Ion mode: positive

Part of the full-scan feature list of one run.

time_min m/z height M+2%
8.30 110.524 6.1e0 -
8.31 114.075 6.1e0 -
8.31 147.974 4.1e0 -
8.32 111.021 1.2e2 -
8.32 141.967 6.2e1 -
8.34 186.956 4.1e1 -
8.34 139.997 2.2e1 -
8.34 117.958 1.0e1 -
8.35 113.967 8.0e1 -
8.35 295.240 1.9e1 -
8.35 112.017 5.2e1 -
8.37 417.245 1.0e1 -
8.38 112.519 8.1e0 -
8.41 171.996 1.8e1 -
8.41 547.315 9.1e0 -
8.41 100.013 8.9e0 -
8.42 130.970 7.6e1 -
8.42 112.015 6.5e1 -
8.42 111.524 1.6e1 -
8.43 303.905 1.0e1 -
8.44 109.106 7.1e0 -
8.46 110.019 2.9e1 -
8.46 169.981 2.6e1 -
8.46 141.963 6.4e1 -
8.46 143.962 1.5e1 -
8.47 114.969 1.3e1 -
8.47 183.986 3.4e0 -
8.48 113.057 7.1e0 -
8.51 115.970 2.8e1 -
8.51 101.514 4.1e0 -
8.52 199.994 8.1e0 -
8.52 128.036 4.1e0 -
8.52 154.993 2.7e1 -
8.52 117.977 6.1e0 -
8.53 128.958 6.4e1 -
8.55 130.973 7.3e1 -
8.55 111.983 3.4e1 -
8.55 101.007 6.1e0 -
8.56 143.963 1.7e1 -
8.56 117.959 1.4e1 -
8.56 1708.217 6.1e0 -
8.57 265.111 3.0e1 -
8.57 143.953 1.5e1 -
8.57 114.079 5.1e0 -
8.57 139.991 3.2e1 -
8.59 112.962 1.5e1 -
8.60 141.962 6.3e1 -
8.60 186.961 5.3e1 -
8.60 140.998 1.3e1 -
8.60 114.076 9.1e0 -
8.60 117.930 8.3e0 -
8.61 186.966 5.4e1 -
8.62 143.967 2.1e1 -
8.62 288.276 8.1e0 -
8.62 338.278 4.1e0 -
8.63 124.955 3.0e0 -
8.63 110.021 2.9e1 -
8.63 102.090 7.1e0 -
8.65 137.977 1.2e1 -
8.67 128.956 7.7e1 -
8.67 112.517 1.1e1 -
8.68 102.040 7.1e0 -
8.68 172.981 1.2e1 -
8.69 537.316 8.1e0 -
8.70 138.009 9.1e0 -
8.70 103.957 4.1e0 -
8.71 182.985 2.4e1 -
8.71 159.969 1.4e1 -
8.72 186.967 5.6e1 -
8.72 126.974 1.1e1 -
8.73 112.019 5.2e1 -
8.73 1462.604 6.1e0 -
8.73 129.047 3.0e0 -
8.73 114.972 1.8e1 -
8.75 110.012 1.6e1 -
8.75 1708.296 4.2e0 -
8.76 113.015 8.1e0 -
8.76 101.078 7.1e0 -
8.77 186.962 5.7e1 -
8.77 102.508 7.1e0 -
8.81 172.000 1.4e1 -
8.81 140.953 3.0e0 -
8.84 164.000 5.1e0 -
8.84 114.088 4.1e0 -
8.85 110.021 3.7e1 -
8.85 127.972 5.1e0 -
8.87 153.991 1.1e1 -
8.87 145.930 9.8e0 -
8.87 242.901 8.3e0 -
8.87 157.999 7.3e0 -
8.88 100.506 2.0e1 -
8.88 174.974 5.1e0 -
8.89 159.975 2.0e1 -
8.90 275.211 5.0e1 -
8.91 111.983 2.8e1 -
8.91 143.958 1.3e1 -
8.91 129.949 5.1e0 -
8.93 141.965 7.6e1 -
8.93 488.183 4.1e0 -
8.94 182.981 1.9e1 -
8.94 100.010 9.1e0 -
8.94 204.977 8.1e0 -
8.95 113.967 7.9e1 -
8.95 200.001 8.1e0 -
8.95 149.030 7.8e0 -
8.95 112.018 6.1e1 -
8.95 147.969 7.1e0 -
8.96 128.955 7.4e1 -
8.97 114.973 1.4e1 -
8.98 241.892 1.9e1 -
8.98 125.962 6.1e0 -
8.99 186.967 5.7e1 -
8.99 115.968 2.6e1 -
9.00 137.993 8.1e0 -
9.01 187.961 8.3e0 -
9.01 267.128 8.3e1 -
9.02 425.136 4.9e1 -
9.02 797.351 2.0e1 -
9.02 169.985 1.9e1 -
9.03 795.341 1.1e2 -
9.03 113.969 7.1e1 -
9.03 156.996 1.1e1 -
9.03 102.034 7.1e0 -
9.04 106.070 1.6e1 -
9.04 377.131 7.1e0 -
9.05 826.315 1.2e1 -
9.05 145.052 4.1e0 -
9.06 126.974 9.6e0 -
9.06 274.863 5.1e0 -
9.07 139.989 3.1e1 -
9.08 449.263 3.3e1 -
9.08 171.994 1.7e1 -
9.09 790.387 8.5e1 -
9.09 419.236 8.2e1 -
9.09 267.124 7.9e1 -
9.10 121.068 9.9e1 -
9.10 281.110 5.1e1 -
9.10 100.506 2.5e1 -
9.10 111.975 1.9e1 -
9.10 811.316 1.3e1 -
9.10 102.097 8.1e0 -
9.10 100.009 5.1e0 -
9.11 410.174 9.4e1 -
9.12 110.021 3.2e1 -
9.12 165.986 7.1e0 -
9.13 112.014 7.0e1 -
9.13 101.071 1.4e1 -
9.13 145.962 1.0e1 -
9.14 186.964 5.5e1 -
9.14 149.955 8.1e0 -
9.15 100.511 2.5e1 -
9.15 169.988 2.3e1 -
9.15 113.017 1.2e1 -
9.16 489.088 1.7e1 -
9.16 538.174 1.2e1 -
9.16 145.926 1.1e1 -
9.17 111.519 2.0e1 -
9.17 235.002 9.1e0 -
9.17 149.040 6.1e0 -
9.17 474.249 2.4e1 -
9.17 201.011 8.1e0 -
9.17 125.973 5.1e0 -
9.18 121.066 8.3e1 -
9.18 110.018 4.8e1 -
9.18 115.964 2.3e1 -
9.18 630.998 5.1e0 -
9.19 405.221 4.3e1 -
9.19 486.104 3.8e1 -
9.19 171.162 5.1e0 -
9.20 147.076 2.0e1 -
9.20 111.511 1.2e1 -
9.20 102.033 4.1e0 -
9.20 1463.507 4.1e0 -
9.21 795.344 8.8e1 -
9.21 288.285 3.0e1 -
9.21 124.962 9.1e0 -
9.22 155.001 1.7e1 -
9.22 1462.537 6.1e0 -
9.23 158.004 1.2e1 -
9.23 130.973 6.3e1 -
9.23 539.205 1.5e1 -
9.23 101.074 1.3e1 -
9.25 110.518 5.7e0 -
9.26 186.965 6.0e1 -
9.26 110.018 2.8e1 -
9.26 137.982 9.1e0 -
9.27 467.284 6.3e1 -
9.28 141.965 6.1e1 -
9.28 113.967 7.4e1 -
9.28 313.292 2.4e1 -
9.28 507.277 2.4e1 -
9.29 130.969 6.6e1 -
9.29 112.018 6.0e1 -
9.29 154.992 2.3e1 -
9.29 208.957 5.1e0 -
9.29 1469.354 3.0e0 -
9.32 139.993 3.0e1 -
9.32 110.022 2.6e1 -
9.34 111.523 2.2e1 -
9.34 140.994 1.8e1 -
9.35 141.963 7.1e1 -
9.35 113.013 8.3e0 -
9.35 253.919 4.1e0 -
9.37 115.970 2.7e1 -
9.39 117.964 1.1e1 -
9.41 485.294 2.5e1 -
9.42 101.501 4.5e0 -
9.42 259.902 4.1e0 -
9.44 182.984 2.3e1 -
9.44 155.971 6.1e0 -
9.45 1461.969 1.2e1 -
9.45 130.973 6.1e1 -
9.45 339.312 1.4e1 -
9.46 329.027 7.1e0 -
9.47 139.990 3.6e1 -
9.48 144.995 6.1e0 -
9.49 467.279 3.2e1 -
9.50 128.957 5.8e1 -
9.50 1463.758 7.9e0 -
9.50 275.918 5.1e0 -
9.50 100.012 1.2e1 -
9.50 102.507 5.7e0 -
9.51 171.996 1.3e1 -
9.51 153.980 1.0e1 -
9.51 419.257 7.1e0 -
9.52 112.973 1.3e1 -
9.52 137.981 1.1e1 -
9.53 313.278 1.5e1 -
9.54 243.894 1.2e1 -
9.54 145.969 7.2e0 -
9.55 110.019 3.7e1 -
9.55 114.075 1.5e1 -
9.56 154.995 2.4e1 -
9.56 159.973 1.9e1 -
9.56 114.977 1.3e1 -
9.56 138.978 5.1e0 -
9.56 186.965 4.7e1 -
9.58 130.971 5.3e1 -
9.58 102.034 5.1e0 -
9.59 241.887 2.3e1 -
9.59 114.086 6.1e0 -
9.60 100.509 3.3e1 -
9.61 115.966 2.3e1 -
9.61 112.517 1.1e1 -
9.62 113.968 7.2e1 -
9.62 124.968 6.4e0 -
9.63 141.967 7.0e1 -
9.64 126.972 8.1e0 -
9.65 186.967 6.0e1 -
9.67 171.993 1.1e1 -
9.67 102.022 5.1e0 -
9.69 153.023 4.1e0 -
9.70 154.996 2.2e1 -
9.71 112.958 1.3e1 -
9.71 147.067 4.8e0 -
9.72 141.963 6.4e1 -
9.72 169.974 1.7e1 -
9.72 111.521 1.8e1 -
9.73 1191.606 8.1e0 -
9.75 128.956 6.2e1 -
9.75 112.519 1.1e1 -
9.76 241.889 2.7e1 -
9.77 130.970 5.7e1 -
9.77 115.964 2.7e1 -
9.78 110.017 4.0e1 -
9.78 100.014 6.1e0 -
9.79 153.990 1.3e1 -
9.80 275.209 2.9e1 -
9.82 130.973 6.0e1 -
9.82 139.988 2.9e1 -
9.83 113.966 7.7e1 -
9.83 114.976 1.2e1 -
9.83 100.025 3.7e0 -
9.83 449.273 8.1e0 -
9.85 144.989 1.1e1 -
9.86 172.004 1.4e1 -
9.88 141.964 6.3e1 -
9.88 114.086 6.1e0 -
9.88 124.961 8.1e0 -
9.89 143.962 2.1e1 -
9.89 113.012 1.4e1 -
9.90 130.972 5.3e1 -
9.90 101.072 8.1e0 -
9.91 111.985 2.1e1 -
9.91 449.264 1.6e1 -
9.91 243.884 8.1e0 -
9.92 169.972 1.7e1 -
9.94 100.511 2.9e1 -
9.96 113.012 1.1e1 -
9.97 243.874 7.7e0 -
9.99 113.970 6.4e1 -
9.99 446.251 6.2e1 -
9.99 143.958 2.1e1 -
9.99 1191.086 6.9e0 -
9.99 333.211 1.1e1 -
10.00 258.895 1.5e1 -
10.00 137.985 1.0e1 -
10.00 130.002 5.1e0 -
10.01 461.263 1.2e1 -
10.01 943.728 6.1e0 -
10.02 139.993 4.0e1 -
10.02 127.969 5.1e0 -
10.03 416.238 1.8e1 -
10.04 128.954 6.4e1 -
10.04 130.968 4.4e1 -
10.05 113.967 7.0e1 -
10.05 110.018 3.5e1 -
10.05 346.299 6.3e1 -
10.05 485.279 5.1e0 -
10.07 100.017 9.5e0 -
10.07 171.162 4.1e0 -
10.09 119.085 8.1e0 -
10.09 388.198 4.1e0 -
10.10 130.974 4.9e1 -
10.10 113.021 1.8e1 -
10.10 112.963 1.2e1 -
10.10 449.310 8.4e0 -
10.11 437.191 2.3e1 -
10.11 112.958 1.7e1 -
10.12 114.077 9.1e0 -
10.14 446.249 4.3e1 -
10.14 135.122 4.3e1 -
10.14 309.210 1.5e1 -
10.14 117.951 1.3e1 -
10.15 448.244 5.1e0 -
10.16 110.020 3.7e1 -
10.16 368.647 2.1e1 -
10.16 113.017 1.1e1 -
10.16 498.327 6.3e1 -
10.16 139.994 3.3e1 -
10.16 100.512 2.7e1 -
10.16 159.978 1.7e1 -
10.17 338.244 3.8e1 -
10.17 297.246 3.1e1 -
10.17 127.974 5.7e0 -
10.18 346.303 9.7e1 -
10.18 109.102 1.3e1 -
10.19 136.124 6.1e0 -
10.20 705.348 6.1e1 -
10.20 143.966 3.0e1 -
10.20 569.224 2.7e1 -
10.21 415.215 7.9e1 -
10.21 404.323 1.3e1 -
10.21 115.966 2.6e1 -
10.21 741.293 1.0e1 -
10.23 141.966 6.4e1 -
10.23 114.975 9.6e0 -
10.24 1179.524 1.4e1 -
10.25 110.525 6.6e0 -
10.26 367.153 1.2e2 -
10.26 341.284 1.6e1 -
10.27 128.958 4.9e1 -
10.28 335.260 1.1e2 -
10.28 1371.690 9.4e0 -
10.29 110.021 4.6e1 -
10.29 130.969 4.3e1 -
10.29 766.285 8.1e0 -
10.30 158.961 9.3e1 -
10.30 390.331 7.9e1 -
10.30 154.999 2.1e1 -
10.31 477.289 5.8e1 -
10.31 191.185 5.1e1 -
10.31 139.992 4.2e1 -
10.31 338.248 3.8e1 -
10.31 151.097 2.1e1 -
10.32 404.339 2.4e1 -
10.32 332.276 9.1e0 -
10.34 520.325 8.3e1 -
10.34 181.131 3.1e1 -
10.34 163.992 5.7e0 -
10.35 110.024 2.7e1 -
10.36 169.991 1.9e1 -
10.37 111.522 2.7e1 -
10.37 184.988 2.5e1 -
10.37 728.292 1.3e1 -
10.38 130.971 3.9e1 -
10.38 1033.543 3.1e1 -
10.39 112.517 1.5e1 -
10.40 571.240 4.6e1 -
10.40 741.275 1.6e1 -
10.41 262.222 3.7e1 -
10.41 715.316 2.0e1 -
10.42 515.329 9.5e1 -
10.42 113.969 5.1e1 -
10.42 382.276 3.4e1 -
10.43 667.286 8.1e0 -
10.43 1376.748 5.1e1 -
10.43 701.797 1.4e1 -
10.44 706.345 9.7e1 -
10.44 575.295 1.6e1 -
10.44 679.396 1.4e1 -
10.45 1371.766 2.9e1 -
10.46 570.260 1.9e1 -
10.46 674.301 1.4e1 -
10.46 377.314 1.3e1 -
10.46 1378.715 8.1e0 -
10.47 515.321 9.3e1 -
10.47 243.219 5.1e1 -
10.47 181.124 2.8e1 -
10.47 1153.637 2.2e1 -
